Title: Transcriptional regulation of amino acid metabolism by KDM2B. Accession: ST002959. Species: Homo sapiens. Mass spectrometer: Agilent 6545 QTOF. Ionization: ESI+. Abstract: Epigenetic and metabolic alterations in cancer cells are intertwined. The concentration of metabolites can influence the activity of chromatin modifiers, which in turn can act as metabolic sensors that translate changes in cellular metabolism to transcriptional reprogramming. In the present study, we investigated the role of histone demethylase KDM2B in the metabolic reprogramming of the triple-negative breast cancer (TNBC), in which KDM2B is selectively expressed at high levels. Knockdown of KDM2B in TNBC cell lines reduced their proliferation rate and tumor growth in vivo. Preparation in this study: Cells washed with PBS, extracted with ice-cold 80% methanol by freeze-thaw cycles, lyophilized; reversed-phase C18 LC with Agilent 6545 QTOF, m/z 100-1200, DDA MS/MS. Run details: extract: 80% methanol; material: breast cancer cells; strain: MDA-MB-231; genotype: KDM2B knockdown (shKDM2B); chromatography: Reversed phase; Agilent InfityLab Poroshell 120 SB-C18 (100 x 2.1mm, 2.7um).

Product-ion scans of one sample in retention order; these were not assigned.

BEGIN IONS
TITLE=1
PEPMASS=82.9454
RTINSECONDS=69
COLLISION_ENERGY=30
61.948 12
71.735 23
82.945 999
END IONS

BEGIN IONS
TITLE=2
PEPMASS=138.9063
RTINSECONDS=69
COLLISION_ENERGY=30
62.236 36
70.722 135
80.948 999
84.253 36
94.595 40
97.734 45
101.098 32
END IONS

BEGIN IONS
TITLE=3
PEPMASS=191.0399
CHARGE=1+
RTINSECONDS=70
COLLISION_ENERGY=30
62.983 29
72.082 29
173.029 123
174.013 12
174.999 9
191.041 999
END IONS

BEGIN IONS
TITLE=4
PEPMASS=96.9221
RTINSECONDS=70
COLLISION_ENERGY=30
50.555 51
53.522 50
57.855 56
62.435 57
67.548 57
70.157 60
70.350 214
72.747 58
96.922 999
END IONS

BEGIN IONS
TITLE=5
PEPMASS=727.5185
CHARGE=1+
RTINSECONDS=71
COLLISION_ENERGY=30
80.949 999
82.945 354
96.922 659
98.920 271
112.896 396
114.894 202
191.040 394
196.865 228
198.861 176
254.822 450
256.820 332
258.819 276
302.828 255
318.804 221
END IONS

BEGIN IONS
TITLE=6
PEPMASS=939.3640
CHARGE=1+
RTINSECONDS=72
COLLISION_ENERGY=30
80.948 939
82.945 336
96.922 999
98.920 387
112.896 523
114.894 233
191.040 372
360.785 149
420.744 148
476.701 218
478.702 225
480.696 174
494.679 242
552.634 164
END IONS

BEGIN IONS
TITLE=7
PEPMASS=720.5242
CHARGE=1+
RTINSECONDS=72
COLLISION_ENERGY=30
80.949 999
82.945 266
96.922 383
98.920 169
112.896 207
138.907 143
191.040 945
196.865 355
198.864 137
254.826 811
256.820 430
302.828 126
391.870 141
427.940 112
END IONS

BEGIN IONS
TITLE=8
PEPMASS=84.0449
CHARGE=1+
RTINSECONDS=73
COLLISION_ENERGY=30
55.055 9
56.051 329
57.034 8
84.045 999
END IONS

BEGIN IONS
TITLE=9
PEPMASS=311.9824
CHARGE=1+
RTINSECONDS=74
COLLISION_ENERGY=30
80.949 84
164.930 999
191.040 206
192.023 71
214.005 174
END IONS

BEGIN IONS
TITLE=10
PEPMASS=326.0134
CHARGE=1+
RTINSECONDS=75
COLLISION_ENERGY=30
86.097 41
98.984 57
104.108 47
142.948 66
146.982 426
164.029 64
164.930 21
168.964 55
180.904 38
206.056 999
207.059 29
228.036 38
END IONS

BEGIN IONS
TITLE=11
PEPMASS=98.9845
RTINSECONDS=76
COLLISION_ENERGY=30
80.974 36
98.984 999
END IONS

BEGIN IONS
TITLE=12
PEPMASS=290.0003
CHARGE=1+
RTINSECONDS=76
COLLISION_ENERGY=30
62.983 40
124.937 50
142.948 724
164.930 20
169.985 243
174.013 105
174.997 60
191.040 191
192.023 999
193.027 30
208.060 26
225.086 21
229.981 21
END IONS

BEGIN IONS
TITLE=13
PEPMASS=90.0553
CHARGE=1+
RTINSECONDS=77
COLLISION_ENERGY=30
60.045 26
61.029 26
70.066 52
71.069 81
72.082 999
74.995 31
90.056 609
END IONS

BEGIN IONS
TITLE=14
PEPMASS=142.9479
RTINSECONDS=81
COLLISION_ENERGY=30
66.137 172
67.748 166
101.641 187
124.938 999
END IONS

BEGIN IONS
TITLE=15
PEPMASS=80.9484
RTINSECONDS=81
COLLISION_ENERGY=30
53.039 26
65.994 21
79.055 31
80.949 999
END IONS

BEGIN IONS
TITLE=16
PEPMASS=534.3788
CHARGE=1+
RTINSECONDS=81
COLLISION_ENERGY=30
70.066 192
70.985 34
80.949 105
96.922 24
116.071 999
117.075 22
164.929 96
180.904 34
223.013 36
244.869 31
322.842 33
351.013 26
355.948 25
390.806 21
END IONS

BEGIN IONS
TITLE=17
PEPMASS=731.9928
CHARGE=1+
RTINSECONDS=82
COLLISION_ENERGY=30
164.929 177
266.877 514
338.898 227
358.929 212
368.010 371
380.908 269
449.930 239
469.962 165
470.958 215
492.939 999
541.982 147
562.004 141
631.033 358
696.021 362
END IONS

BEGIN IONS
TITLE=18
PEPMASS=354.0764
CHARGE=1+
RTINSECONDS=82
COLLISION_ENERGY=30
104.108 219
132.987 659
160.035 156
164.930 274
180.904 999
191.041 263
192.023 724
216.024 184
244.079 303
260.845 127
264.047 148
266.878 131
295.054 235
354.076 273
END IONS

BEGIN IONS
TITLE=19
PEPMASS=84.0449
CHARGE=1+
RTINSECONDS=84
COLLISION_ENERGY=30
55.055 10
56.051 209
57.034 14
84.045 999
END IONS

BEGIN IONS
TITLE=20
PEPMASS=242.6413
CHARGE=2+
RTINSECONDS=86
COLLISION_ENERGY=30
84.081 243
88.040 955
110.072 149
134.045 584
153.612 526
185.128 754
197.643 258
234.128 250
240.169 389
242.642 999
306.215 332
334.214 265
351.238 367
369.253 475
END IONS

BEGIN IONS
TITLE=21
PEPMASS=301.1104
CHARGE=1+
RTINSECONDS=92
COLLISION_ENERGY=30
85.076 20
152.037 82
156.150 32
162.051 999
163.054 27
END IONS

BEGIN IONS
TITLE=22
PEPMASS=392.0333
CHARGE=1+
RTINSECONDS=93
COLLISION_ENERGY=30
124.937 999
142.948 70
149.023 44
256.980 70
290.085 197
374.023 262
392.033 198
END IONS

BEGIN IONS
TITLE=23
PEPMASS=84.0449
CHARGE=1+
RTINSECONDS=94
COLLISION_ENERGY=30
55.055 10
56.051 200
57.034 10
84.045 999
END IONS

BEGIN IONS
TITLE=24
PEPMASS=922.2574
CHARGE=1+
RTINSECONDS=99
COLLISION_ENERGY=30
76.022 86
130.049 21
162.022 154
179.049 866
180.051 22
233.059 215
290.080 24
291.066 25
308.089 999
309.092 69
END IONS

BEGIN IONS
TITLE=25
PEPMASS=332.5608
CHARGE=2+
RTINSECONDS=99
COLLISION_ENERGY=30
97.029 149
123.056 999
124.059 52
136.062 786
137.067 32
203.026 50
232.084 46
287.048 21
314.057 32
315.040 37
348.070 115
428.035 58
END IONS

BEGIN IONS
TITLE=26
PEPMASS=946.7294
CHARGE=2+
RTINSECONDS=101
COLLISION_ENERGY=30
136.061 473
162.022 371
179.049 865
232.084 309
233.059 284
308.094 999
309.096 128
330.074 162
428.039 945
429.039 111
524.055 779
525.058 144
542.074 404
664.116 133
END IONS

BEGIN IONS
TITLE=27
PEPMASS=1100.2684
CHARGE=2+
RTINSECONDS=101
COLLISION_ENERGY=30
162.022 282
179.050 696
232.084 199
233.060 247
308.089 999
309.092 110
428.040 662
429.042 84
524.055 838
525.058 135
542.075 523
543.070 97
664.118 270
665.124 67
END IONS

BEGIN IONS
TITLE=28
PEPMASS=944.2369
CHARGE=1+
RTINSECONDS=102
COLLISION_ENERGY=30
201.030 31
308.089 26
312.061 23
330.075 999
331.078 74
352.057 55
END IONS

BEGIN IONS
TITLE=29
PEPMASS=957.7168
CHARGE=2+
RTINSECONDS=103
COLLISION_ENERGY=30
162.022 421
179.050 720
232.080 122
233.059 276
250.094 202
296.957 155
308.094 900
314.967 220
330.074 706
428.041 176
450.019 999
546.036 279
564.052 890
565.059 179
END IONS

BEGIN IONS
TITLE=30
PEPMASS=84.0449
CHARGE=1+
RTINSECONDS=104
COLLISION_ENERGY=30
55.055 9
56.051 198
57.034 8
84.045 999
END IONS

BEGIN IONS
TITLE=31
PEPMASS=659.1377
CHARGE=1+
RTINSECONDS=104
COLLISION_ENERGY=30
136.062 94
223.012 244
277.024 22
301.042 65
330.075 61
334.047 61
335.026 122
352.057 999
353.055 80
END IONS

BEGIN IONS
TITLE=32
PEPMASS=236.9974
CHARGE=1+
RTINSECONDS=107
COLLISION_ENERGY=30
62.983 81
103.013 182
131.008 47
132.987 999
147.003 119
156.988 47
174.997 25
176.977 20
218.987 25
236.999 214
END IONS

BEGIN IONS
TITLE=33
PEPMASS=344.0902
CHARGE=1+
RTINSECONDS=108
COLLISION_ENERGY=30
76.081 5
84.045 6
98.984 5
197.039 12
225.071 14
269.057 79
271.905 5
280.075 8
298.087 14
326.079 209
327.081 11
344.094 999
END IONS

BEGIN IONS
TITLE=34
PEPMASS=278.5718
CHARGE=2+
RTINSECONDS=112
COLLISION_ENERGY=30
76.040 157
84.045 999
122.028 93
130.051 800
142.050 64
149.023 256
177.033 210
223.076 132
231.044 157
235.019 125
238.543 109
249.054 68
251.071 137
298.053 245
END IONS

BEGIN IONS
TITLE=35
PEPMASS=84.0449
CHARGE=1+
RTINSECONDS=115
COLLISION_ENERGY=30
53.003 7
56.051 293
84.045 999
END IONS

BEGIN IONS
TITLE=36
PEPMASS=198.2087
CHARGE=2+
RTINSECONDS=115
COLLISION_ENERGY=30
58.066 999
74.097 231
83.086 40
84.081 32
85.029 38
95.086 38
100.076 91
140.144 991
141.147 74
143.155 67
198.208 182
256.275 770
257.278 114
282.288 145
END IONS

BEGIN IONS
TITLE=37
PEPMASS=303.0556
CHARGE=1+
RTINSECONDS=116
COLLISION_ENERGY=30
129.102 20
130.051 42
147.077 32
156.150 22
174.013 999
175.017 28
229.026 44
232.111 31
END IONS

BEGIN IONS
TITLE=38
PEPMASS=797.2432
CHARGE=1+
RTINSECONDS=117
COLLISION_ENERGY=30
69.951 59
152.032 999
281.073 121
END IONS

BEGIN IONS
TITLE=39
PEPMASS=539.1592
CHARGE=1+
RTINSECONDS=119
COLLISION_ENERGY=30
81.034 260
98.098 221
137.145 246
152.032 297
203.054 223
281.948 999
286.750 248
299.070 272
497.569 257
END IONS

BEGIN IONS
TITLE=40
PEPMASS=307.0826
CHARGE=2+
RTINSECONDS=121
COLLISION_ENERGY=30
76.040 245
84.045 999
130.051 987
140.016 75
162.022 125
177.032 319
179.049 251
209.005 93
211.020 86
231.044 387
235.022 215
243.044 130
257.078 120
355.072 152
END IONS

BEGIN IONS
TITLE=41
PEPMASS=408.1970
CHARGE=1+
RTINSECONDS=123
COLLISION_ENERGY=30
86.097 999
87.100 36
199.071 50
219.134 288
220.138 20
231.044 367
END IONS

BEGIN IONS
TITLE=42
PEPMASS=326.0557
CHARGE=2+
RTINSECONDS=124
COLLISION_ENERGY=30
76.040 208
84.045 483
98.984 999
130.051 481
174.993 273
181.061 322
233.026 188
239.026 300
257.078 665
261.535 207
272.028 240
312.051 256
344.021 492
378.014 398
END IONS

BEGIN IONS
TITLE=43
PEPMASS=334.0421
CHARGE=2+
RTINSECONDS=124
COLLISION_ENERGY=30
76.040 344
84.045 931
130.051 999
142.032 348
162.022 126
170.027 194
179.050 143
211.072 128
231.044 445
258.983 147
270.985 130
288.065 272
359.996 413
362.009 142
END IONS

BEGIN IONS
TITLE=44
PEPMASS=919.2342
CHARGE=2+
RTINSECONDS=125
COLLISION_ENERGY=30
177.033 163
209.006 76
211.021 88
231.045 385
235.019 117
288.067 69
355.077 999
356.076 111
409.082 220
466.111 63
484.120 385
538.123 167
595.153 131
613.165 260
END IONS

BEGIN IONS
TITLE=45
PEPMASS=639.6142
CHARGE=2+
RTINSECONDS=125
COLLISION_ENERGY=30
177.032 339
209.005 194
211.020 140
231.044 729
288.067 215
289.019 293
317.013 233
355.071 999
361.001 211
362.012 163
409.083 143
484.121 170
510.096 182
538.124 132
END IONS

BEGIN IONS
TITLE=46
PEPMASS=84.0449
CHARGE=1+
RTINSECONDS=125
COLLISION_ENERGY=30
55.055 8
56.051 199
57.034 5
84.045 999
END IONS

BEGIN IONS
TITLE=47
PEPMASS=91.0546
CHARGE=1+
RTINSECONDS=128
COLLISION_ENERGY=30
56.051 9
59.031 10
65.039 130
70.066 21
72.082 274
72.938 16
73.085 13
76.023 8
91.055 999
END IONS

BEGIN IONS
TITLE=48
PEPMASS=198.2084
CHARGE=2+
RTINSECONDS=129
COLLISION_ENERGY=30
58.066 905
70.422 84
74.097 232
100.076 83
139.040 84
140.144 999
141.147 93
143.155 79
152.071 480
181.050 229
198.208 203
256.275 791
257.278 117
282.289 129
END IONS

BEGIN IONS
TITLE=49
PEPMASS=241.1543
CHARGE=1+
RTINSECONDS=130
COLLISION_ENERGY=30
56.012 13
65.025 11
69.071 21
81.071 22
83.086 16
107.086 15
109.101 16
152.125 14
179.070 14
194.046 28
195.047 36
241.154 999
END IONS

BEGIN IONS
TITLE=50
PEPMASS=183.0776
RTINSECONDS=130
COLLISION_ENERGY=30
119.049 130
123.044 272
124.048 29
136.076 999
137.080 123
147.045 162
148.047 23
165.054 568
166.058 112
END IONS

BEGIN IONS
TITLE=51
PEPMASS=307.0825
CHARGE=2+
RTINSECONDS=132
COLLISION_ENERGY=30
76.040 271
84.045 996
130.051 999
140.016 67
162.021 149
177.032 325
179.049 317
211.020 85
231.044 417
233.059 89
235.022 200
243.044 136
257.079 101
355.076 150
END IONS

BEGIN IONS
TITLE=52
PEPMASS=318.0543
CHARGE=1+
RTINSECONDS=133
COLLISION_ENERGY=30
69.070 28
112.038 42
129.102 25
171.113 25
217.118 49
229.009 44
229.992 77
247.020 642
248.021 27
284.065 52
300.044 28
301.027 242
318.054 999
END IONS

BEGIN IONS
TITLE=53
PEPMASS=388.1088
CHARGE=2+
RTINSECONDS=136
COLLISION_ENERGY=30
69.797 237
74.007 262
76.040 285
84.045 545
127.039 164
129.102 190
130.051 999
177.032 390
208.060 188
226.044 165
231.045 240
243.043 235
355.072 225
386.099 238
END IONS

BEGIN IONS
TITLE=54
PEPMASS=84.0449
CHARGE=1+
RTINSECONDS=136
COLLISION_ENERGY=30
55.055 9
56.051 185
57.034 6
84.045 999
END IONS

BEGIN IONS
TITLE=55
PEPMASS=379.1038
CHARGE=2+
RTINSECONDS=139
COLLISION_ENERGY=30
69.034 134
74.007 291
76.040 303
84.045 614
127.039 188
130.051 999
177.033 445
208.060 235
231.044 301
235.022 141
238.072 109
243.044 244
355.078 186
386.101 221
END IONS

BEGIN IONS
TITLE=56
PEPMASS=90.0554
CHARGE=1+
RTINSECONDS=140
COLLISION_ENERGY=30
60.045 40
70.066 64
71.069 110
72.082 999
72.938 49
73.053 28
END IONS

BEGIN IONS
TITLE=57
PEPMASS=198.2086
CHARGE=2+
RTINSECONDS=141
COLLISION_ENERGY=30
58.066 923
71.050 61
74.097 330
81.071 40
83.086 61
100.113 140
140.144 999
141.147 93
143.155 82
153.067 88
198.209 208
256.275 708
257.278 110
282.289 112
END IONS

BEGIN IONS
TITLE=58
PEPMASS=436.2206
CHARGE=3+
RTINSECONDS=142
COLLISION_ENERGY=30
117.074 129
127.087 166
129.102 540
148.060 254
179.049 277
187.107 999
241.083 202
259.092 143
305.982 290
315.307 125
344.094 140
357.354 118
489.264 157
546.775 126
END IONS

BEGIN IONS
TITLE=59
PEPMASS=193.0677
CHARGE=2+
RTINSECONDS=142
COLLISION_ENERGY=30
56.050 469
61.012 30
88.022 192
89.940 42
107.951 34
134.028 30
136.062 999
137.067 50
146.027 59
170.065 811
170.567 124
176.038 31
236.078 33
284.083 185
END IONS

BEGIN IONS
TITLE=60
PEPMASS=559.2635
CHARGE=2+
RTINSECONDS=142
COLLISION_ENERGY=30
88.040 333
97.029 288
112.051 999
133.062 900
136.062 845
370.670 332
429.700 425
435.193 294
443.703 367
479.238 579
479.746 449
629.304 614
836.661 288
886.401 347
END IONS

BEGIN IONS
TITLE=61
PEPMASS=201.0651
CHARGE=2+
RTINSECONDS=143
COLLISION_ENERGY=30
56.050 313
74.025 293
102.055 83
114.055 28
136.062 999
137.067 49
164.057 39
192.552 123
193.055 24
300.078 103
310.100 35
END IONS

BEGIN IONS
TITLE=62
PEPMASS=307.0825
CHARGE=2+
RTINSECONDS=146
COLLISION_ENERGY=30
76.022 379
84.045 903
86.097 200
130.051 999
132.102 257
162.021 506
177.033 262
179.049 720
231.045 418
233.059 195
235.019 198
243.044 137
257.075 87
355.077 143
END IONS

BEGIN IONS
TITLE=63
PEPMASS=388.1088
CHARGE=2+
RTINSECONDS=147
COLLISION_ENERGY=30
74.007 301
76.040 300
84.045 475
127.039 178
130.049 999
134.028 150
136.062 840
177.033 399
208.060 181
231.044 353
243.044 244
263.145 204
355.072 245
386.102 223
END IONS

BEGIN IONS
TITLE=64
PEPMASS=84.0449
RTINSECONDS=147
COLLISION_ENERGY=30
53.003 6
55.055 9
56.051 184
57.034 6
84.045 999
END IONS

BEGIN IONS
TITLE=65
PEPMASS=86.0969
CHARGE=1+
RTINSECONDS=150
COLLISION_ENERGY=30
53.003 43
57.058 51
58.066 39
69.071 215
86.097 999
END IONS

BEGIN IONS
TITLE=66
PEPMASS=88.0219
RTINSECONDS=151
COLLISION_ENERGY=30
56.051 40
58.066 20
59.050 27
68.050 25
69.071 44
70.066 999
72.999 79
END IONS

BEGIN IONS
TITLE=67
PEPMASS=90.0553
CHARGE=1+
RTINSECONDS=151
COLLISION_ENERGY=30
53.052 22
55.055 21
58.030 20
60.046 55
65.039 20
70.066 56
71.069 114
72.082 999
72.938 47
73.053 27
74.995 22
END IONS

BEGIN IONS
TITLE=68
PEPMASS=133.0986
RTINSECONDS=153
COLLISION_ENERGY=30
53.949 123
67.895 109
86.097 999
87.100 362
END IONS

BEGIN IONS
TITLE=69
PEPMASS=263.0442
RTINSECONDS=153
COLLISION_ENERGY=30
86.097 967
132.102 999
158.027 29
176.037 22
END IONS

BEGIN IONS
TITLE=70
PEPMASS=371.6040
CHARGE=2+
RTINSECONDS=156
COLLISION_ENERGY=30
71.086 153
74.007 329
76.040 232
84.045 738
117.074 108
129.055 147
130.051 999
177.032 379
179.049 221
231.044 245
235.021 165
308.093 276
355.071 243
437.137 186
END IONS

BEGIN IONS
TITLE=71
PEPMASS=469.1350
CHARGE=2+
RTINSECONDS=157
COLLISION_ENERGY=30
81.034 312
97.029 356
127.039 429
130.051 327
177.033 467
208.059 999
238.072 490
243.044 529
256.081 314
337.577 257
346.088 256
385.095 342
421.088 320
422.090 243
END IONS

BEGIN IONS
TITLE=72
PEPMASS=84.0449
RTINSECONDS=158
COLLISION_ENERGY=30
55.055 9
56.051 180
84.045 999
END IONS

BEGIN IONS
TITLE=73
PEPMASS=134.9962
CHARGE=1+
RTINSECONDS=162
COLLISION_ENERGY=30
84.960 644
91.055 533
95.050 220
107.049 999
END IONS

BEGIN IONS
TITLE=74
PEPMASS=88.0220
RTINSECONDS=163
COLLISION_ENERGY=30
56.050 42
68.050 31
69.071 37
70.066 999
72.999 66
END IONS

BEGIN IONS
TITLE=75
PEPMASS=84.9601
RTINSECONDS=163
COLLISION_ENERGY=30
56.051 999
57.035 71
69.884 45
71.952 52
END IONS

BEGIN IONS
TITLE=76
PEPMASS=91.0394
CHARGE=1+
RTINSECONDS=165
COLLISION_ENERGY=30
55.935 44
70.066 36
72.082 999
72.938 141
73.085 51
74.061 37
END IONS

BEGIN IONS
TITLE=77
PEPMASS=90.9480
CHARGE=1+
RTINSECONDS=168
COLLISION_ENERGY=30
51.962 24
55.935 29
60.045 73
67.038 25
70.066 65
72.082 999
72.938 87
73.085 83
END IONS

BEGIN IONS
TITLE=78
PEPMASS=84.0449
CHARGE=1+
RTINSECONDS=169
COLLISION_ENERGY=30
55.055 10
56.051 178
57.034 5
84.045 999
END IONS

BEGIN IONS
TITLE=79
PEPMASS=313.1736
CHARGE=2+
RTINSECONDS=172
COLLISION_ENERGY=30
91.055 259
97.029 355
102.055 216
110.072 172
136.062 999
149.023 118
155.082 176
156.078 267
173.092 341
268.652 200
288.200 333
417.246 172
425.259 333
554.298 166
END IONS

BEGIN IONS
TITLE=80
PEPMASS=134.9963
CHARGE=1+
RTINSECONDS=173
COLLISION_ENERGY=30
84.960 547
91.055 608
95.050 319
107.049 999
END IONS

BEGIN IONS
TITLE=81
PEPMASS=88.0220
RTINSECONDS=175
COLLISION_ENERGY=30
56.050 23
60.046 21
68.050 22
69.071 49
70.066 999
72.999 64
END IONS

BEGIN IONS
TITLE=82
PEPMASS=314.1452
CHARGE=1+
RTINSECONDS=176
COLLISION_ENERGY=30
136.062 38
137.046 999
138.050 29
END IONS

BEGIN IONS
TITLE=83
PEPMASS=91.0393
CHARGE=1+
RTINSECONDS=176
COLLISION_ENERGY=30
55.935 38
56.943 32
70.066 79
72.082 999
72.938 97
73.085 77
END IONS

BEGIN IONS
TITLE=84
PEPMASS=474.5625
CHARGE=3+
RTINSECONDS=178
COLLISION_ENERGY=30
129.102 858
148.060 250
185.057 999
187.108 348
203.065 461
215.102 179
217.082 281
231.061 361
263.089 191
538.266 225
546.775 410
601.330 206
748.381 167
749.372 225
END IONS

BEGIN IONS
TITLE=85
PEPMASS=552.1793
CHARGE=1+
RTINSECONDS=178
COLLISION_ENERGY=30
136.062 21
137.046 28
152.057 999
302.883 20
END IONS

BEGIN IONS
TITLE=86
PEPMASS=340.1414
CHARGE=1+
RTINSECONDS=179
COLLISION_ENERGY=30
127.039 21
134.847 25
137.046 999
138.050 37
END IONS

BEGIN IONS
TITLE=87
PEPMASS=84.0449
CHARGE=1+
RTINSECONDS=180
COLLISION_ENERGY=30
55.055 11
56.051 180
71.953 5
84.045 999
END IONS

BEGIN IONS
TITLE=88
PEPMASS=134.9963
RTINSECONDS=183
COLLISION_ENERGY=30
81.987 139
84.960 506
90.017 163
91.055 339
95.050 318
107.050 999
123.975 126
END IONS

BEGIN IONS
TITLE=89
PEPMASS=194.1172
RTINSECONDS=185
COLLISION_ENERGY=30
58.066 26
76.022 629
84.045 29
86.990 32
89.941 46
105.001 106
107.951 26
122.028 999
123.032 22
130.032 129
135.044 58
148.043 580
176.038 89
194.117 295
END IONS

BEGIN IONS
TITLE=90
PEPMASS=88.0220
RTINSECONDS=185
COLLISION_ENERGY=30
56.051 30
68.050 24
69.071 41
70.066 999
72.999 74
END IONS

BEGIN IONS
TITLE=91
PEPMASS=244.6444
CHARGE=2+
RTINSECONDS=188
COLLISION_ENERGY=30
69.071 112
70.066 111
70.463 75
84.045 189
86.097 999
113.035 89
129.066 215
175.120 295
197.128 490
246.157 760
247.160 77
253.168 104
375.199 359
376.200 88
END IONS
